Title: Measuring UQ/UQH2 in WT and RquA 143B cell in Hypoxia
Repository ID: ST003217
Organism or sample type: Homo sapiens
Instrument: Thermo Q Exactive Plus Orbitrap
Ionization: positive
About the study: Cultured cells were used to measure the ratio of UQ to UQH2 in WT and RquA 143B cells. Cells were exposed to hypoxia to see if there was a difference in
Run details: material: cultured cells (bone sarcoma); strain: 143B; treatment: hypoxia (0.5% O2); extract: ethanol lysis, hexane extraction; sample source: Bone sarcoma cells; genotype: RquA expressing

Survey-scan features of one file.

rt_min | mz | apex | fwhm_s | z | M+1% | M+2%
4.51 | 650.448 | 5.7e4 | 1 | - | - | -
4.51 | 667.640 | 5.7e4 | 3 | - | - | -
4.51 | 743.577 | 1.6e5 | 6 | - | - | -
4.51 | 695.560 | 1.5e5 | 2 | - | - | -
4.51 | 780.670 | 1.3e5 | 1 | - | - | -
4.51 | 664.623 | 9.6e4 | 2 | 1 | 46 | -
4.51 | 709.534 | 8.6e4 | 3 | - | - | -
4.51 | 654.579 | 8.1e4 | 1 | - | - | -
4.51 | 921.724 | 7.8e4 | 1 | - | - | -
4.51 | 662.537 | 7.3e4 | 1 | - | - | -
4.51 | 723.503 | 5.6e4 | 1 | - | - | -
4.52 | 699.552 | 1.3e5 | 1 | 1 | 62 | -
4.52 | 673.504 | 1.2e5 | 1 | 1 | 48 | -
4.52 | 697.572 | 7.0e4 | 2 | - | - | -
4.52 | 702.588 | 6.7e4 | 1 | - | - | -
4.52 | 682.488 | 5.5e4 | 1 | - | - | -
4.52 | 605.534 | 4.4e4 | 1 | - | - | -
4.52 | 923.712 | 3.9e4 | 1 | - | - | -
4.52 | 646.519 | 3.6e4 | 1 | - | - | -
4.52 | 608.508 | 1.2e5 | 3 | 1 | 44 | -
4.52 | 604.618 | 1.2e5 | 1 | - | - | -
4.52 | 714.533 | 6.0e4 | 1 | - | - | -
4.52 | 654.471 | 5.0e4 | 1 | - | - | -
4.52 | 675.532 | 4.5e4 | 1 | - | - | -
4.52 | 677.513 | 4.1e4 | 2 | - | - | -
4.52 | 647.631 | 8.3e4 | 2 | - | - | -
4.52 | 696.568 | 7.3e4 | 1 | - | - | -
4.52 | 649.445 | 5.6e4 | 1 | - | - | -
4.52 | 605.381 | 4.1e4 | 1 | - | - | -
4.52 | 690.639 | 1.5e5 | 2 | 1 | 40 | -
4.52 | 619.526 | 1.4e5 | 1 | - | - | -
4.52 | 640.488 | 1.2e5 | 2 | - | - | -
4.52 | 645.525 | 4.8e4 | 1 | - | - | -
4.52 | 711.558 | 4.5e4 | 2 | - | - | -
4.52 | 641.472 | 8.3e4 | 1 | - | - | -
4.52 | 655.470 | 7.2e4 | 1 | - | - | -
4.52 | 678.489 | 4.5e4 | 1 | - | - | -
4.52 | 629.632 | 4.0e4 | 0 | - | - | -
4.53 | 643.529 | 8.1e4 | 1 | - | - | -
4.53 | 625.440 | 6.9e4 | 2 | 1 | 40 | -
4.53 | 604.516 | 8.8e4 | 2 | - | - | -
4.53 | 634.534 | 9.4e4 | 4 | - | - | -
4.54 | 604.603 | 1.6e5 | 1 | - | - | -
4.54 | 611.605 | 1.1e5 | 4 | - | - | -
4.54 | 641.563 | 5.2e4 | 3 | - | - | -
4.54 | 928.559 | 4.7e4 | 2 | 1 | 71 | -
4.54 | 660.666 | 3.9e4 | 1 | 1 | 40 | -
4.54 | 600.597 | 9.9e4 | 1 | - | - | -
4.54 | 933.518 | 7.1e4 | 2 | 1 | 73 | -
4.54 | 680.457 | 6.5e4 | 1 | - | - | -
4.54 | 701.428 | 6.5e4 | 2 | 1 | 39 | -
4.54 | 724.505 | 6.0e4 | 1 | - | - | -
4.54 | 696.466 | 5.6e4 | 2 | 1 | 61 | -
4.54 | 623.387 | 5.6e4 | 2 | - | - | -
4.54 | 679.439 | 1.0e5 | 2 | - | - | -
4.54 | 856.566 | 3.5e4 | 3 | - | - | -
4.55 | 628.625 | 1.7e5 | 2 | - | - | -
4.55 | 661.437 | 1.3e5 | 2 | 1 | 44 | -
4.55 | 618.585 | 1.2e5 | 2 | - | - | -
4.55 | 601.597 | 5.6e4 | 1 | - | - | -
4.55 | 638.630 | 3.8e4 | 4 | - | - | -
4.55 | 939.834 | 3.8e4 | 1 | - | - | -
4.55 | 961.796 | 3.4e4 | 3 | - | - | -
4.55 | 807.651 | 8.6e4 | 2 | - | - | -
4.55 | 642.652 | 6.2e4 | 2 | - | - | -
4.55 | 627.616 | 8.0e4 | 2 | - | - | -
4.56 | 620.606 | 6.4e4 | 4 | - | - | -
4.56 | 609.590 | 9.1e4 | 3 | - | - | -
4.56 | 640.642 | 5.2e4 | 3 | - | - | -
4.56 | 669.440 | 1.2e5 | 2 | 1 | 49 | 12
4.56 | 826.701 | 4.6e4 | 2 | - | - | -
4.56 | 635.662 | 4.0e4 | 2 | - | - | -
4.56 | 614.546 | 8.5e4 | 1 | - | - | -
4.56 | 662.592 | 4.8e4 | 2 | - | - | -
4.57 | 610.603 | 1.6e5 | 1 | - | - | -
4.57 | 764.505 | 1.5e5 | 4 | - | - | -
4.57 | 865.659 | 5.8e4 | 3 | - | - | -
4.57 | 670.620 | 4.6e4 | 2 | - | - | -
4.57 | 652.611 | 3.6e4 | 2 | - | - | -
4.58 | 658.653 | 8.4e4 | 6 | 1 | 45 | -
4.58 | 826.693 | 5.7e4 | 2 | - | - | -
4.58 | 872.684 | 4.2e4 | 1 | - | - | -
4.58 | 622.503 | 1.5e5 | 2 | 1 | 45 | -
4.58 | 650.523 | 4.9e4 | 1 | - | - | -
4.58 | 609.503 | 4.5e4 | 2 | - | - | -
4.58 | 777.667 | 3.8e4 | 1 | - | - | -
4.58 | 878.701 | 3.7e4 | 3 | - | - | -
4.58 | 849.681 | 6.9e4 | 4 | - | - | -
4.58 | 643.431 | 5.9e4 | 2 | 1 | 25 | -
4.58 | 877.678 | 3.8e4 | 3 | - | - | -
4.59 | 806.570 | 8.8e4 | 3 | 1 | 53 | -
4.59 | 686.590 | 7.9e4 | 1 | - | - | -
4.59 | 840.645 | 4.6e4 | 3 | - | - | -
4.59 | 647.625 | 3.4e4 | 1 | - | - | -
4.59 | 615.495 | 1.2e5 | 2 | 1 | 45 | -
4.59 | 624.608 | 5.7e4 | 4 | 1 | 51 | -
4.59 | 801.647 | 5.6e4 | 1 | - | - | -
4.59 | 619.519 | 4.0e4 | 1 | - | - | -
4.59 | 641.511 | 7.8e4 | 2 | 1 | 52 | -
4.59 | 619.525 | 4.7e4 | 2 | - | - | -
